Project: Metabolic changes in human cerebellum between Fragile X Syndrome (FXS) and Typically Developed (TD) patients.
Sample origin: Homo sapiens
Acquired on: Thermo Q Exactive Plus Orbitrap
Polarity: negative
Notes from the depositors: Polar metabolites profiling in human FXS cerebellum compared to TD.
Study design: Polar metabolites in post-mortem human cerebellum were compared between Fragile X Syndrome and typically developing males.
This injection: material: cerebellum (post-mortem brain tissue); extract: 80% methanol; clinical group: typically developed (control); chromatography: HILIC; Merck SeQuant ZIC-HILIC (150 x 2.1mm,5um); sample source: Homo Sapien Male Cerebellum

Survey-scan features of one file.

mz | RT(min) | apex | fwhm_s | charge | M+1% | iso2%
243.100 | 0.53 | 2.4e4 | 15 | - | - | -
214.072 | 0.53 | 2.2e4 | 6 | - | - | -
100.984 | 0.58 | 1.3e5 | 38 | - | - | -
155.070 | 0.58 | 2.6e4 | 23 | - | - | -
84.008 | 0.60 | 1.7e5 | 20 | - | - | -
72.008 | 0.60 | 2.4e4 | 28 | - | - | -
96.976 | 0.60 | 2.2e4 | 6 | - | - | -
101.059 | 0.62 | 1.1e5 | 10 | - | - | -
75.007 | 0.65 | 1.6e5 | 47 | - | - | -
150.066 | 0.65 | 8.7e4 | 10 | - | - | -
135.944 | 0.65 | 3.9e4 | 123 | - | - | -
93.008 | 0.65 | 3.0e4 | 7 | - | - | -
164.046 | 0.65 | 2.4e4 | 7 | - | - | -
119.060 | 0.65 | 2.3e4 | 6 | - | - | -
170.081 | 0.65 | 2.3e4 | 32 | - | - | -
171.067 | 0.67 | 1.5e5 | 7 | - | - | -
120.056 | 0.67 | 1.4e5 | 7 | - | - | -
131.035 | 0.67 | 1.4e5 | 4 | - | - | -
130.040 | 0.67 | 1.3e5 | 6 | - | - | -
133.051 | 0.67 | 1.0e5 | 7 | - | - | -
118.040 | 0.67 | 1.0e5 | 9 | - | - | -
186.078 | 0.67 | 9.9e4 | 7 | - | - | -
147.067 | 0.67 | 9.8e4 | 6 | - | - | -
175.062 | 0.67 | 7.8e4 | 7 | - | - | -
121.051 | 0.67 | 7.6e4 | 7 | - | - | -
136.051 | 0.67 | 7.1e4 | 10 | - | - | -
189.077 | 0.67 | 6.3e4 | 7 | - | - | -
198.078 | 0.67 | 5.7e4 | 9 | - | - | -
149.046 | 0.67 | 5.5e4 | 6 | - | - | -
172.062 | 0.67 | 5.4e4 | 6 | - | - | -
144.056 | 0.67 | 5.2e4 | 7 | - | - | -
213.089 | 0.67 | 5.0e4 | 6 | - | - | -
210.078 | 0.67 | 4.7e4 | 6 | - | - | -
177.077 | 0.67 | 4.6e4 | 7 | - | - | -
190.073 | 0.67 | 4.2e4 | 4 | - | - | -
160.051 | 0.67 | 3.9e4 | 6 | - | - | -
216.089 | 0.67 | 3.8e4 | 7 | - | - | -
135.055 | 0.67 | 3.6e4 | 7 | - | - | -
119.024 | 0.67 | 3.6e4 | 6 | - | - | -
146.035 | 0.67 | 3.3e4 | 7 | - | - | -
255.100 | 0.67 | 3.1e4 | 3 | - | - | -
237.090 | 0.67 | 2.9e4 | 4 | - | - | -
183.067 | 0.67 | 2.8e4 | 7 | - | - | -
96.055 | 0.67 | 2.6e4 | 7 | - | - | -
108.055 | 0.67 | 2.5e4 | 9 | - | - | -
150.030 | 0.67 | 2.5e4 | 7 | - | - | -
164.082 | 0.67 | 2.5e4 | 9 | - | - | -
134.071 | 0.67 | 2.4e4 | 9 | - | - | -
178.061 | 0.67 | 2.2e4 | 7 | - | - | -
165.077 | 0.67 | 2.2e4 | 9 | - | - | -
121.028 | 0.70 | 1.8e5 | 23 | - | - | -
143.034 | 0.75 | 3.3e4 | 41 | - | - | -
95.979 | 0.75 | 2.2e4 | 28 | - | - | -
101.060 | 0.82 | 1.2e5 | 26 | - | - | -
91.029 | 0.84 | 1.9e5 | 6 | - | - | -
134.035 | 0.84 | 1.6e5 | 6 | - | - | -
82.028 | 0.84 | 1.5e5 | 6 | - | - | -
92.024 | 0.84 | 1.5e5 | 6 | - | - | -
171.066 | 0.84 | 1.4e5 | 6 | - | - | -
136.051 | 0.84 | 1.4e5 | 6 | - | - | -
131.035 | 0.84 | 1.3e5 | 4 | - | - | -
148.051 | 0.84 | 1.3e5 | 6 | - | - | -
123.055 | 0.84 | 1.2e5 | 37 | - | - | -
82.040 | 0.84 | 1.1e5 | 6 | - | - | -
163.062 | 0.84 | 1.1e5 | 6 | - | - | -
124.050 | 0.84 | 1.0e5 | 6 | - | - | -
111.055 | 0.84 | 8.3e4 | 6 | - | - | -
122.035 | 0.84 | 8.2e4 | 6 | - | - | -
99.019 | 0.84 | 7.6e4 | 10 | - | - | -
173.082 | 0.84 | 7.5e4 | 6 | - | - | -
107.024 | 0.84 | 7.2e4 | 7 | - | - | -
114.018 | 0.84 | 7.2e4 | 7 | - | - | -
175.062 | 0.84 | 6.9e4 | 6 | - | - | -
189.077 | 0.84 | 6.7e4 | 4 | - | - | -
95.024 | 0.84 | 6.6e4 | 7 | - | - | -
147.067 | 0.84 | 6.4e4 | 6 | - | - | -
110.035 | 0.84 | 6.1e4 | 6 | - | - | -
177.077 | 0.84 | 5.9e4 | 4 | - | - | -
97.039 | 0.84 | 5.5e4 | 6 | - | - | -
108.019 | 0.84 | 5.4e4 | 6 | - | - | -
125.034 | 0.84 | 5.3e4 | 6 | - | - | -
149.046 | 0.84 | 5.3e4 | 9 | - | - | -
134.071 | 0.84 | 5.0e4 | 4 | - | - | -
100.039 | 0.84 | 4.1e4 | 6 | - | - | -
113.034 | 0.84 | 4.0e4 | 4 | - | - | -
225.089 | 0.84 | 3.7e4 | 3 | - | - | -
184.062 | 0.84 | 3.5e4 | 4 | - | - | -
151.050 | 0.84 | 3.4e4 | 6 | - | - | -
115.050 | 0.84 | 2.4e4 | 20 | - | - | -
116.034 | 0.84 | 2.4e4 | 7 | - | - | -
243.100 | 0.84 | 2.2e4 | 9 | - | - | -
153.991 | 0.92 | 2.3e4 | 15 | - | - | -
133.991 | 0.94 | 2.0e5 | 47 | - | - | -
90.008 | 0.94 | 1.7e5 | 88 | - | - | -
120.056 | 0.94 | 1.2e5 | 10 | - | - | -
157.051 | 0.94 | 1.2e5 | 10 | - | - | -
130.040 | 0.94 | 1.1e5 | 12 | - | - | -
131.035 | 0.94 | 1.1e5 | 9 | - | - | -
159.067 | 0.94 | 1.1e5 | 6 | - | - | -
150.066 | 0.94 | 1.0e5 | 18 | - | - | -
